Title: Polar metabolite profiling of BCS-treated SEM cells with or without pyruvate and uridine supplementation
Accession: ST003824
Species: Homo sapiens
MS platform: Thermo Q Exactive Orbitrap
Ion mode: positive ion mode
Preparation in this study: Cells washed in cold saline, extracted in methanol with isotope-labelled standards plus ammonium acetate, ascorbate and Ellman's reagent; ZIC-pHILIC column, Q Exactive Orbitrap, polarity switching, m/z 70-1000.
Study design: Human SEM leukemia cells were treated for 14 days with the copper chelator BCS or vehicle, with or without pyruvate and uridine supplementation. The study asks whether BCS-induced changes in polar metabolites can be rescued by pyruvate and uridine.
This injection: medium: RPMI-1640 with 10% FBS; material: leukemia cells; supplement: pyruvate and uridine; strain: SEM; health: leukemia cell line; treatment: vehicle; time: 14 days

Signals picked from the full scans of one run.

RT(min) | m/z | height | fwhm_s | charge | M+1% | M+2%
13.65 | 194.044 | 1.1e5 | 11 | - | - | -
13.65 | 258.060 | 9.5e4 | 11 | - | - | -
13.65 | 687.104 | 9.0e4 | 11 | - | - | -
13.65 | 84.080 | 7.5e4 | 20 | - | - | -
13.65 | 388.021 | 7.4e4 | 14 | - | - | -
13.65 | 468.180 | 6.2e4 | 8 | - | - | -
13.65 | 423.030 | 4.8e4 | 12 | - | - | -
13.65 | 407.052 | 4.1e4 | 12 | - | - | -
13.65 | 681.087 | 4.0e4 | 6 | - | - | -
13.65 | 299.111 | 3.9e4 | 26 | - | - | -
13.67 | 366.038 | 3.4e5 | 14 | 1 | 11 | -
13.67 | 212.055 | 8.8e4 | 11 | - | - | -
13.67 | 401.048 | 7.5e4 | 12 | - | - | -
13.67 | 555.143 | 7.0e4 | 8 | - | - | -
13.67 | 385.071 | 6.8e4 | 14 | - | - | -
13.67 | 382.013 | 5.2e4 | 12 | - | - | -
13.67 | 240.050 | 4.9e4 | 6 | - | - | -
13.67 | 464.002 | 4.2e4 | 8 | - | - | -
13.67 | 422.034 | 3.6e4 | 11 | - | - | -
13.83 | 779.602 | 1.1e5 | 20 | - | - | -
13.85 | 779.510 | 8.7e4 | 25 | - | - | -
13.85 | 779.328 | 5.0e4 | 28 | - | - | -
13.91 | 212.212 | 4.7e4 | 221 | - | - | -
13.91 | 721.500 | 4.5e4 | 39 | - | - | -
13.91 | 779.876 | 4.5e4 | 25 | - | - | -
13.91 | 457.302 | 4.3e4 | 82 | - | - | -
13.91 | 179.035 | 4.0e4 | 22 | - | - | -
13.93 | 714.720 | 1.0e5 | 32 | - | - | -
13.93 | 779.420 | 8.7e4 | 29 | - | - | -
13.93 | 779.693 | 7.1e4 | 37 | - | - | -
13.93 | 221.003 | 5.2e4 | 68 | - | - | -
13.96 | 714.553 | 1.0e5 | 39 | - | - | -
13.96 | 714.804 | 9.6e4 | 23 | - | - | -
13.98 | 70.065 | 1.5e5 | 9 | - | - | -
13.98 | 714.637 | 1.1e5 | 36 | - | - | -
14.01 | 537.165 | 5.0e4 | 476 | - | - | -
14.01 | 715.053 | 4.4e4 | 22 | - | - | -
14.01 | 97.076 | 4.0e4 | 453 | - | - | -
14.01 | 993.298 | 3.7e4 | 20 | - | - | -
14.01 | 167.081 | 3.6e4 | 218 | - | - | -
14.03 | 714.469 | 6.2e4 | 23 | - | - | -
14.03 | 213.074 | 4.1e4 | 17 | - | - | -
14.06 | 238.114 | 6.6e4 | 22 | - | - | -
14.06 | 253.096 | 6.5e4 | 22 | - | - | -
14.06 | 366.064 | 4.2e4 | 15 | - | - | -
14.06 | 167.154 | 4.0e4 | 456 | - | - | -
14.09 | 130.097 | 2.5e5 | 20 | - | - | -
14.09 | 184.130 | 2.3e5 | 22 | - | - | -
14.09 | 219.082 | 1.7e5 | 20 | - | - | -
14.09 | 138.105 | 9.7e4 | 9 | - | - | -
14.09 | 179.090 | 6.9e4 | 25 | - | - | -
14.09 | 371.210 | 5.2e4 | 9 | - | - | -
14.09 | 857.561 | 4.6e4 | 28 | - | - | -
14.09 | 381.218 | 3.9e4 | 9 | - | - | -
14.09 | 993.700 | 3.9e4 | 48 | - | - | -
14.11 | 176.116 | 5.3e5 | 23 | 1 | 7 | -
14.11 | 197.100 | 4.8e5 | 18 | 1 | 6 | -
14.11 | 158.092 | 3.2e5 | 23 | 1 | 7 | -
14.11 | 72.081 | 2.4e5 | 279 | - | - | -
14.11 | 218.186 | 1.9e5 | 54 | 1 | 14 | -
14.11 | 116.070 | 1.3e5 | 28 | - | - | -
14.11 | 175.129 | 7.6e4 | 23 | - | - | -
14.11 | 175.056 | 7.0e4 | 18 | - | - | -
14.11 | 175.090 | 6.2e4 | 408 | - | - | -
14.11 | 760.211 | 4.2e4 | 139 | - | - | -
14.11 | 186.196 | 4.1e4 | 424 | - | - | -
14.11 | 219.108 | 4.0e4 | 14 | - | - | -
14.11 | 210.196 | 3.7e4 | 244 | - | - | -
14.14 | 139.123 | 4.0e5 | 531 | - | - | -
14.14 | 175.111 | 2.6e5 | 23 | - | - | -
14.14 | 207.109 | 2.3e5 | 18 | - | - | -
14.14 | 175.112 | 2.3e5 | 17 | - | - | -
14.14 | 70.065 | 1.9e5 | 15 | - | - | -
14.14 | 175.108 | 1.0e5 | 22 | - | - | -
14.14 | 175.180 | 9.2e4 | 28 | - | - | -
14.14 | 714.888 | 8.6e4 | 28 | - | - | -
14.14 | 75.075 | 8.5e4 | 22 | - | - | -
14.14 | 187.131 | 8.0e4 | 20 | - | - | -
14.14 | 175.131 | 6.0e4 | 23 | - | - | -
14.14 | 386.205 | 5.4e4 | 9 | - | - | -
14.14 | 254.092 | 5.0e4 | 18 | - | - | -
14.14 | 122.084 | 4.6e4 | 20 | - | - | -
14.14 | 310.221 | 3.9e4 | 423 | - | - | -
14.16 | 167.103 | 9.4e4 | 20 | - | - | -
14.16 | 229.090 | 7.2e4 | 17 | - | - | -
14.16 | 157.108 | 5.7e4 | 20 | - | - | -
14.16 | 709.640 | 5.5e4 | 9 | - | - | -
14.16 | 235.056 | 4.6e4 | 20 | - | - | -
14.19 | 142.948 | 3.7e4 | 237 | - | - | -
14.19 | 125.038 | 3.7e4 | 209 | - | - | -
14.21 | 828.583 | 4.4e4 | 12 | - | - | -
14.24 | 185.118 | 1.2e5 | 20 | - | - | -
14.24 | 175.058 | 4.6e4 | 11 | - | - | -
14.24 | 779.783 | 4.3e4 | 11 | - | - | -
14.29 | 617.816 | 3.7e4 | 12 | - | - | -
14.32 | 621.313 | 3.8e4 | 51 | - | - | -
14.34 | 428.034 | 4.2e4 | 17 | - | - | -
14.37 | 827.916 | 6.5e4 | 26 | - | - | -
14.45 | 199.133 | 3.6e4 | 403 | - | - | -
14.58 | 189.134 | 1.2e5 | 19 | - | - | -
